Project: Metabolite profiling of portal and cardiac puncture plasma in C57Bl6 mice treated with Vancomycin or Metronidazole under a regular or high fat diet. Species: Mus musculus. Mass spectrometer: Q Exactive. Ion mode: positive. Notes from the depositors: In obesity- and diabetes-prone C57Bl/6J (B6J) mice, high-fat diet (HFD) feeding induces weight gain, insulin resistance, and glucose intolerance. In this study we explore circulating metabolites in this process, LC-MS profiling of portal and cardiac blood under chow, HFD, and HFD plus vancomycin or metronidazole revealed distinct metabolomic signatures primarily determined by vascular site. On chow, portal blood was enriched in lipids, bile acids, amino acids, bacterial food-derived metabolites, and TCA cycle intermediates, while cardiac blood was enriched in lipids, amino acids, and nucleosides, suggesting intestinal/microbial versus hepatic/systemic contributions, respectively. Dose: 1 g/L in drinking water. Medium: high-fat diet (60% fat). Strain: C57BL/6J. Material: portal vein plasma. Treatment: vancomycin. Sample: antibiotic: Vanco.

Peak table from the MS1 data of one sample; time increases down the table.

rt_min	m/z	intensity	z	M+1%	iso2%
1.91	387.199	2.5e5	-	-	-
1.91	257.163	2.4e5	-	-	-
1.91	344.225	2.3e5	-	-	-
1.91	95.085	2.5e6	-	-	-
1.91	232.153	1.7e6	-	-	-
1.91	105.069	1.3e6	-	-	-
1.91	81.069	1.2e6	-	-	-
1.91	258.168	1.2e6	-	-	-
1.91	237.147	1.0e6	-	-	-
1.91	313.160	1.0e6	-	-	-
1.91	133.064	7.1e5	-	-	-
1.91	393.163	6.1e5	-	-	-
1.91	219.075	4.2e5	-	-	-
1.91	127.111	3.3e5	-	-	-
1.91	229.106	2.8e5	-	-	-
1.91	235.092	2.7e5	-	-	-
1.91	177.090	2.4e6	1	14	-
1.91	432.182	1.2e6	1	20	-
1.91	414.171	1.1e6	-	-	-
1.91	209.116	9.0e5	1	11	-
1.91	79.054	7.5e5	-	-	-
1.91	149.095	5.6e5	-	-	-
1.91	181.085	5.2e5	-	-	-
1.91	210.111	4.5e5	-	-	-
1.91	359.204	4.2e5	-	-	-
1.91	97.064	4.2e5	-	-	-
1.91	387.235	3.6e5	-	-	-
1.91	174.083	3.2e5	-	-	-
1.91	371.121	2.9e5	-	-	-
1.91	188.070	2.8e5	-	-	-
1.91	178.085	2.5e5	-	-	-
1.92	294.189	1.1e6	-	-	-
1.92	386.140	8.9e5	-	-	-
1.92	394.350	7.7e5	-	-	-
1.92	125.059	7.7e5	-	-	-
1.92	408.365	7.5e5	-	-	-
1.92	257.137	6.8e5	-	-	-
1.92	247.189	6.3e5	-	-	-
1.92	158.059	5.7e5	-	-	-
1.92	336.323	5.7e5	-	-	-
1.92	540.231	4.7e5	-	-	-
1.92	233.173	4.5e5	-	-	-
1.92	494.226	4.3e5	-	-	-
1.92	448.230	3.7e5	-	-	-
1.92	299.145	3.4e5	-	-	-
1.92	346.165	3.0e5	-	-	-
1.92	306.189	2.8e5	-	-	-
1.92	175.086	2.8e5	-	-	-
1.92	377.323	2.5e5	-	-	-
1.92	277.162	2.5e6	1	11	-
1.92	380.334	1.1e6	1	14	-
1.92	139.075	7.8e5	-	-	-
1.92	166.085	7.8e5	-	-	-
1.92	689.472	7.6e5	-	-	-
1.92	422.381	5.4e5	-	-	-
1.92	708.445	5.3e5	1	43	-
1.92	256.225	5.1e5	-	-	-
1.92	303.178	4.8e5	-	-	-
1.92	345.142	4.5e5	-	-	-
1.92	559.170	4.5e5	-	-	-
1.92	347.157	4.4e5	-	-	-
1.92	198.112	3.9e5	-	-	-
1.92	731.520	3.9e5	-	-	-
1.92	362.140	3.5e5	-	-	-
1.92	131.085	2.9e5	-	-	-
1.92	512.200	2.3e5	-	-	-
1.92	512.236	2.2e5	-	-	-
1.92	279.091	2.0e5	-	-	-
1.93	615.427	2.7e6	1	39	7
1.93	389.151	2.6e6	1	21	18
1.93	498.285	2.6e6	1	26	-
1.93	480.275	2.5e6	1	32	-
1.93	244.189	1.9e6	1	14	-
1.93	253.118	1.7e6	1	13	-
1.93	76.272	1.7e6	-	-	-
1.93	234.132	1.6e6	-	-	-
1.93	226.179	1.2e6	-	-	-
1.93	402.085	1.1e6	1	15	-
1.93	289.162	1.1e6	1	24	-
1.93	700.566	1.1e6	1	33	-
1.93	784.659	9.9e5	1	58	-
1.93	76.271	9.6e5	-	-	-
1.93	280.173	8.7e5	-	-	-
1.93	211.168	7.1e5	-	-	-
1.93	438.376	7.0e5	-	-	-
1.93	212.091	6.8e5	-	-	-
1.93	377.168	6.1e5	-	-	-
1.93	359.121	5.9e5	-	-	-
1.93	263.147	5.3e5	-	-	-
1.93	452.391	5.1e5	-	-	-
1.93	193.158	5.0e5	-	-	-
1.93	756.627	5.0e5	-	-	-
1.93	302.230	5.0e5	-	-	-
1.93	738.527	4.6e5	-	-	-
1.93	205.106	4.4e5	-	-	-
1.93	215.163	3.9e5	-	-	-
1.93	783.584	3.5e5	-	-	-
1.93	482.402	3.3e5	-	-	-
1.93	468.387	3.2e5	-	-	-
1.93	167.046	3.2e5	-	-	-
1.93	496.418	3.2e5	-	-	-
1.93	462.264	2.9e5	-	-	-
1.93	363.308	2.9e5	-	-	-
1.93	734.571	2.8e5	-	-	-
1.93	175.147	2.7e5	-	-	-
1.93	526.216	2.7e5	-	-	-
1.93	313.116	2.7e5	-	-	-
1.93	331.126	2.4e5	-	-	-
1.93	343.163	2.3e5	-	-	-
1.93	182.080	2.3e5	-	-	-
1.93	405.126	2.2e5	-	-	-
1.93	344.130	2.2e5	-	-	-
1.93	358.109	2.2e5	-	-	-
1.93	201.148	2.2e5	-	-	-
1.93	415.076	2.0e5	-	-	-
1.93	172.132	1.9e5	-	-	-
1.93	198.148	1.9e5	-	-	-
1.93	682.555	1.8e5	-	-	-
1.93	220.117	1.3e6	-	-	-
1.93	755.553	1.0e6	1	52	-
1.93	668.453	1.0e6	1	57	-
1.93	198.075	9.0e5	-	-	-
1.93	242.210	5.3e5	-	-	-
1.93	424.360	5.3e5	-	-	-
1.93	152.070	4.6e5	-	-	-
1.93	154.085	4.5e5	-	-	-
1.93	782.643	4.2e5	-	-	-
1.93	344.093	3.3e5	-	-	-
1.93	76.382	2.6e5	-	-	-
1.93	442.057	2.6e5	-	-	-
1.93	215.117	2.5e5	-	-	-
1.93	718.575	2.4e5	-	-	-
1.93	347.121	2.4e5	-	-	-
1.93	219.158	2.2e5	-	-	-
1.93	377.131	2.1e5	-	-	-
1.93	197.153	1.9e5	-	-	-
1.93	196.059	1.7e5	-	-	-
1.93	382.277	1.7e5	-	-	-
1.94	198.052	1.2e6	-	-	-
1.94	361.137	1.2e6	-	-	-
1.94	288.215	4.8e5	-	-	-
1.94	300.287	3.4e5	-	-	-
1.94	342.064	3.1e5	-	-	-
1.94	346.146	3.0e5	-	-	-
1.94	216.158	2.8e5	-	-	-
1.94	526.428	2.7e5	-	-	-
1.94	200.091	2.4e5	-	-	-
1.94	426.318	2.3e5	-	-	-
1.94	716.560	2.3e5	-	-	-
1.94	466.407	1.9e5	-	-	-
1.94	203.080	1.8e5	-	-	-
1.94	181.025	1.6e6	-	-	-
1.94	163.132	1.3e6	-	-	-
1.94	246.058	1.2e6	1	11	-
1.94	232.042	5.8e5	-	-	-
1.94	76.384	4.7e5	-	-	-
1.94	287.194	4.5e5	-	-	-
1.94	172.169	4.2e5	-	-	-
1.94	417.182	3.5e5	-	-	-
1.94	216.194	3.3e5	-	-	-
1.94	531.307	3.3e5	-	-	-
1.94	115.075	3.2e5	-	-	-
1.94	190.143	3.1e5	-	-	-
1.94	682.281	3.0e5	-	-	-
1.94	256.189	2.7e5	-	-	-
1.94	326.303	2.4e5	-	-	-
1.94	132.101	2.4e5	-	-	-
1.94	150.090	2.3e5	-	-	-
1.94	319.127	2.3e5	-	-	-
1.94	273.068	2.3e5	-	-	-
1.94	230.047	2.2e5	-	-	-
1.94	249.132	2.1e5	-	-	-
1.94	370.059	1.9e5	-	-	-
1.94	363.152	1.7e5	-	-	-
1.94	171.614	1.6e5	-	-	-
1.95	158.026	1.3e6	-	-	-
1.95	71.085	1.1e6	-	-	-
1.95	173.116	9.1e5	-	-	-
1.95	347.219	6.7e5	-	-	-
1.95	258.058	6.4e5	-	-	-
1.95	84.080	3.7e5	-	-	-
1.95	274.199	3.1e5	-	-	-
1.95	242.173	2.9e5	-	-	-
1.95	111.020	2.9e5	-	-	-
1.95	515.312	2.1e5	-	-	-
1.95	511.346	1.9e5	-	-	-
1.95	195.137	1.7e5	-	-	-
1.95	112.111	1.7e5	-	-	-
1.95	131.533	3.8e5	-	-	-
1.95	224.184	3.1e5	-	-	-
1.95	247.053	2.4e5	-	-	-
1.95	496.270	2.3e5	-	-	-
1.95	728.163	3.4e5	1	44	50
1.95	344.225	3.3e5	-	-	-
1.95	132.530	1.7e5	-	-	-
1.95	184.132	1.6e5	-	-	-
1.96	207.158	2.1e6	1	12	-
1.96	682.121	1.0e6	-	-	-
1.96	683.127	7.3e5	-	-	-
1.96	300.199	5.7e5	-	-	-
